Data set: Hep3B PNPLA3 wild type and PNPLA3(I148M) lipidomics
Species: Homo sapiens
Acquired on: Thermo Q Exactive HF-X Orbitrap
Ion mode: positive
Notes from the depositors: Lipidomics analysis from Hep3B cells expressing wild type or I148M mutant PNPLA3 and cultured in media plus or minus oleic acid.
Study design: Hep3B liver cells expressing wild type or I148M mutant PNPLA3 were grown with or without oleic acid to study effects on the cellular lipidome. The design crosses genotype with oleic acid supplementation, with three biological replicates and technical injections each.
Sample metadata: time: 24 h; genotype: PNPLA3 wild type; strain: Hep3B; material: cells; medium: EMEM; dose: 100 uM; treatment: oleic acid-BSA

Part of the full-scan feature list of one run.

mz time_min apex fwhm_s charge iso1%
838.559 8.88 1.2e8 7 1 51
843.514 8.88 1.3e7 8 1 50
339.289 8.89 5.6e7 6 1 24
385.273 8.89 5.0e7 6 1 29
821.532 8.89 3.4e7 6 1 47
675.543 8.91 1.1e8 10 1 41
678.507 9.17 9.9e7 14 1 42
764.544 9.17 1.1e7 15 1 46
701.559 9.18 1.8e8 12 1 44
723.541 9.20 1.3e7 11 1 43
736.491 9.20 1.2e7 7 1 47
804.554 9.38 6.9e7 14 1 49
762.507 9.38 2.2e7 14 1 47
790.559 9.38 1.3e7 9 1 47
704.522 9.48 2.7e8 18 1 44
754.538 9.48 4.9e7 14 1 46
726.504 9.48 2.0e7 17 1 43
808.512 9.54 2.0e7 8 1 52
834.528 9.66 2.3e7 8 1 53
752.520 9.68 2.0e7 26 1 46
876.559 9.71 2.5e7 6 1 51
599.503 9.71 2.1e7 6 1 41
859.533 9.71 8.8e6 6 1 58
738.506 9.75 3.1e7 7 1 44
730.538 9.77 3.7e8 22 1 45
689.559 9.77 1.6e8 13 1 43
902.575 9.83 1.1e8 6 1 51
625.519 9.84 8.5e7 7 1 47
885.548 9.84 3.6e7 6 1 52
784.512 9.92 3.0e7 8 1 45
734.496 9.92 1.9e7 11 1 41
692.522 10.01 3.8e7 13 1 44
756.554 10.02 9.5e7 45 1 46
810.528 10.04 6.4e7 9 1 50
760.513 10.04 1.4e7 12 1 41
780.554 10.08 6.6e8 13 1 49
802.535 10.08 3.2e7 12 1 49
1024.677 10.11 2.6e7 8 1 60
828.551 10.17 1.6e7 12 1 50
806.569 10.22 3.5e8 13 1 50
738.506 10.22 1.6e8 7 1 46
597.488 10.22 8.9e6 8 1 45
718.538 10.31 9.3e7 21 1 42
768.554 10.31 1.6e7 14 1 52
764.522 10.32 3.8e8 8 1 48
623.503 10.32 1.6e7 9 1 47
313.273 10.32 1.5e7 9 1 20
766.560 10.32 1.3e7 10 1 48
1528.037 10.32 1.1e7 6 1 96
902.575 10.38 1.3e7 5 1 50
625.519 10.38 1.1e7 6 1 46
685.624 10.39 4.5e7 15 1 48
904.590 10.44 1.4e7 6 1 46
665.656 10.44 9.7e6 13 1 49
627.535 10.44 9.7e6 7 1 44
744.554 10.45 7.6e7 12 1 49
797.530 10.47 1.5e7 11 1 42
775.548 10.48 9.1e7 11 1 44
339.289 10.50 3.1e8 11 1 22
792.575 10.50 2.1e8 11 1 47
1478.115 10.53 1.6e7 6 1 85
752.521 10.53 1.2e7 8 1 42
703.575 10.58 1.6e9 11 1 44
1406.142 10.58 2.1e7 8 1 85
706.584 10.61 3.0e7 11 - -
703.647 10.61 1.1e7 12 1 42
570.547 10.63 4.8e7 7 1 37
759.588 10.63 3.2e7 7 1 46
703.632 10.64 9.3e6 11 - -
812.543 10.64 8.7e6 7 1 56
725.556 10.66 4.5e7 13 1 50
685.624 10.67 2.4e7 11 1 59
770.569 10.67 2.0e7 13 1 49
1509.136 10.67 8.8e6 7 1 88
806.569 10.69 5.9e8 11 1 51
828.551 10.69 2.6e7 8 1 53
1512.099 10.72 1.2e7 10 1 98
738.646 10.76 1.7e8 7 1 43
728.520 10.76 7.4e7 8 1 40
706.538 10.78 1.3e9 11 1 44
369.351 10.78 2.2e7 7 1 31
832.585 10.79 2.9e8 10 1 54
854.566 10.79 9.5e6 10 1 47
1412.068 10.81 2.7e7 7 1 81
1538.116 10.82 9.9e6 7 1 88
754.536 10.85 2.2e7 23 1 42
1438.084 10.85 2.0e7 10 1 86
1470.052 10.85 1.5e7 6 1 76
764.522 10.87 5.7e8 5 1 48
700.572 10.87 2.3e7 4 1 45
623.503 10.87 2.2e7 5 1 44
1528.037 10.87 1.5e7 5 1 96
1496.068 10.88 2.4e7 7 1 91
1554.053 10.88 1.2e7 6 1 110
729.590 10.89 7.6e7 10 1 46
790.538 10.95 6.7e8 8 1 50
649.519 10.95 2.2e7 8 1 42
1580.068 10.95 1.9e7 7 1 104
1522.084 10.97 4.0e7 8 1 98
732.630 11.00 1.6e7 21 - -
732.614 11.00 1.5e7 19 - -
928.590 11.00 1.3e7 5 1 60
1464.100 11.03 5.0e7 16 1 89
732.553 11.04 2.3e9 21 1 44
782.569 11.05 7.7e8 10 1 49
1514.115 11.05 2.9e7 10 1 108
1490.116 11.08 3.2e7 19 - -
732.476 11.08 1.5e7 20 1 40
732.494 11.08 9.4e6 19 - -
690.507 11.13 4.2e7 18 1 45
1540.131 11.14 2.3e7 12 1 86
1491.119 11.16 2.8e7 18 1 57
808.584 11.17 4.3e8 12 1 52
836.543 11.20 8.8e7 8 1 51
1472.067 11.20 1.1e7 10 1 105
603.534 11.21 3.9e7 6 1 45
880.590 11.21 3.8e7 6 1 49
1517.135 11.21 1.8e7 15 - -
863.563 11.21 1.5e7 7 1 49
1566.146 11.21 1.1e7 12 1 96
758.569 11.23 1.3e9 30 1 47
740.522 11.24 5.0e8 7 1 47
705.590 11.24 7.2e7 11 1 45
599.503 11.24 2.9e7 7 1 41
1498.084 11.26 2.6e7 8 1 92
1480.037 11.26 1.2e7 5 1 96
1506.053 11.27 1.8e7 5 1 103
1518.139 11.27 9.3e6 14 1 34
762.528 11.30 4.5e7 13 1 47
834.600 11.32 2.7e7 17 1 52
758.650 11.32 9.3e6 30 - -
627.534 11.33 1.8e8 7 1 43
887.564 11.33 6.9e7 7 1 52
904.590 11.34 2.0e8 7 1 53
1653.096 11.34 2.7e7 6 1 103
1524.100 11.34 2.2e7 12 1 105
766.537 11.36 8.5e8 10 1 48
625.519 11.36 3.8e7 10 1 47
1532.069 11.37 3.3e7 8 1 95
577.519 11.42 7.8e7 9 1 43
1550.116 11.42 9.0e6 9 1 86
749.533 11.43 1.2e7 9 1 57
788.544 11.45 4.3e7 10 1 53
792.552 11.46 9.0e7 8 1 53
1542.151 11.46 8.9e6 12 1 96
784.585 11.48 6.1e8 17 1 49
716.522 11.49 1.1e8 11 1 46
663.453 11.49 1.7e7 12 1 45
575.503 11.49 9.4e6 10 1 41
680.480 11.49 8.7e6 11 1 43
806.567 11.52 1.3e7 34 1 51
603.534 11.56 4.3e7 8 1 46
792.576 11.56 2.8e7 6 1 46
717.589 11.56 2.7e7 14 1 52
812.543 11.58 1.4e8 10 1 52
601.519 11.59 1.9e7 8 1 49
742.538 11.61 3.4e8 9 1 46
748.527 11.64 1.5e7 6 1 52
796.584 11.64 1.2e7 11 1 51
838.558 11.65 4.2e7 10 1 49
720.553 11.68 1.5e8 11 1 42
778.538 11.72 1.6e7 8 1 53
753.613 11.74 8.2e8 14 1 46
752.607 11.74 5.2e7 15 - -
775.594 11.74 1.9e7 25 1 44
754.536 11.74 1.3e7 13 1 51
834.600 11.81 3.0e7 17 1 62
746.569 11.85 4.0e8 19 1 45
711.566 11.87 2.1e7 8 1 41
743.541 11.91 3.6e7 10 1 30
339.289 11.91 1.1e7 9 1 24
810.600 11.93 1.8e8 21 1 52
704.522 11.93 1.6e7 10 1 46
820.607 11.93 9.4e6 9 1 49
766.538 11.94 1.9e8 8 1 48
889.579 11.96 9.8e6 6 1 52
906.606 11.97 3.1e7 6 1 51
629.550 11.97 2.6e7 6 1 44
772.585 11.98 2.1e8 22 1 50
792.553 11.98 3.4e7 12 1 53
768.553 12.03 1.6e8 9 1 47
730.538 12.04 4.2e7 9 1 45
796.584 12.04 2.3e7 16 1 48
520.509 12.10 9.5e7 7 1 37
538.519 12.10 7.9e7 7 1 35
780.552 12.10 2.2e7 12 1 48
754.538 12.11 8.0e7 7 1 48
560.501 12.11 2.6e7 8 1 39
1098.013 12.11 1.2e7 6 1 74
750.543 12.14 1.4e7 9 1 47
814.559 12.20 4.0e7 10 1 50
701.619 12.28 1.4e7 32 1 49
799.604 12.29 1.3e7 13 - -
798.600 12.34 2.4e7 14 - -
768.590 12.35 9.4e6 9 1 52
794.606 12.37 1.5e7 9 1 51
718.574 12.37 9.4e6 10 1 42
860.616 12.38 3.9e7 5 1 56
731.606 12.40 2.6e8 7 1 46
834.600 12.40 9.5e7 5 1 51
